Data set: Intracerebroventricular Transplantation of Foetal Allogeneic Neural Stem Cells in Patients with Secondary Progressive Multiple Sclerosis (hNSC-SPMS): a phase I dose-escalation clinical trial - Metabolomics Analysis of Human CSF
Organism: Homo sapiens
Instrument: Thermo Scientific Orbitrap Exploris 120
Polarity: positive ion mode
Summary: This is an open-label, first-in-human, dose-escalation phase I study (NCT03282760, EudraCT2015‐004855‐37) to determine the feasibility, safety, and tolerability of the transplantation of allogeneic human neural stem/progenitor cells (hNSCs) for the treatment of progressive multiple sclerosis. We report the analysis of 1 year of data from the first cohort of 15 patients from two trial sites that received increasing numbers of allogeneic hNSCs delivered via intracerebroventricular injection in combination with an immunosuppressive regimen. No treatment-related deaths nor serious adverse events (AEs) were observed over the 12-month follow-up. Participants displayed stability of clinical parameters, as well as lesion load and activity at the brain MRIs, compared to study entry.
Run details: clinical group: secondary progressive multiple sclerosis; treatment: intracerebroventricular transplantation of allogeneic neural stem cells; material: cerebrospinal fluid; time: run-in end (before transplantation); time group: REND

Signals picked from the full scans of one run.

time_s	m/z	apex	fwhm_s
193	498.902	4.9e5	11
193	472.902	1.6e5	11
193	635.073	1.6e5	2
193	431.917	9.1e4	11
193	676.865	4.8e4	4
193	663.140	2.1e5	2
193	608.877	1.7e5	11
193	89.507	1.5e5	19
193	597.117	7.6e4	3
193	770.852	8.8e4	6
193	809.085	6.2e4	12
193	593.158	3.9e5	3
193	715.154	7.9e4	2
193	579.106	7.8e4	5
193	840.158	6.3e4	2
193	669.148	6.2e4	2
193	841.157	5.9e4	2
194	521.204	1.5e5	2
194	799.162	1.4e5	3
194	845.113	1.2e5	2
194	794.207	4.6e4	4
194	670.242	4.2e5	4
194	859.165	2.0e5	2
194	110.522	4.9e4	3
194	854.210	4.7e4	2
194	665.287	2.0e5	3
194	797.379	9.9e4	4
194	935.164	7.3e4	2
194	267.268	4.8e4	2
194	124.087	3.5e5	1
194	83.060	1.8e5	3
194	248.148	5.9e4	2
195	657.113	1.4e5	2
195	479.371	8.7e4	2
195	931.205	7.0e4	4
195	635.130	6.5e5	2
195	630.175	4.6e5	2
195	703.117	2.7e5	2
195	639.101	1.4e5	2
195	655.104	1.0e5	2
195	725.099	8.4e4	2
195	932.205	7.1e4	3
195	763.084	3.0e5	2
195	783.167	3.0e5	3
195	785.066	8.7e4	2
195	717.079	6.1e4	2
195	113.071	4.3e5	2
195	664.286	3.5e5	3
195	666.284	1.1e5	3
195	778.212	7.3e4	2
196	669.242	6.7e5	4
196	110.522	4.6e4	1
196	702.214	6.7e5	2
196	124.087	3.2e5	2
196	708.170	3.1e5	2
196	775.157	2.5e5	2
196	114.074	2.2e5	3
196	597.135	7.6e4	3
196	618.119	2.5e5	2
196	667.177	2.5e5	2
196	912.198	2.3e5	2
196	729.152	7.8e4	1
196	620.118	6.9e4	1
196	743.175	5.7e4	2
197	472.902	1.1e5	2
197	858.186	6.8e4	2
197	744.177	5.1e4	1
197	846.114	1.4e5	1
197	617.120	5.3e5	4
197	769.125	3.8e5	3
197	118.086	2.0e5	3
197	359.029	1.1e5	1
198	299.062	4.9e5	2
198	308.026	3.8e5	3
198	322.078	2.3e5	3
198	770.851	1.5e5	1
198	250.056	1.3e5	1
198	207.033	3.0e5	2
198	281.052	2.4e5	3
198	158.413	1.8e5	2
198	264.090	3.8e5	2
198	652.123	2.7e5	2
198	691.109	2.5e5	2
198	227.955	2.1e5	4
198	249.058	1.8e5	3
198	834.599	1.7e5	2
198	73.047	1.4e5	2
198	603.105	1.2e5	4
198	618.126	7.5e5	2
198	357.067	6.9e5	2
198	654.210	6.2e5	1
198	655.212	4.8e5	2
198	373.081	4.4e5	2
198	167.055	3.8e5	2
198	770.126	3.6e5	3
198	595.138	3.3e5	5
198	149.045	2.6e5	2
198	298.082	2.5e5	3
198	190.071	2.2e5	3
198	242.074	2.1e5	3
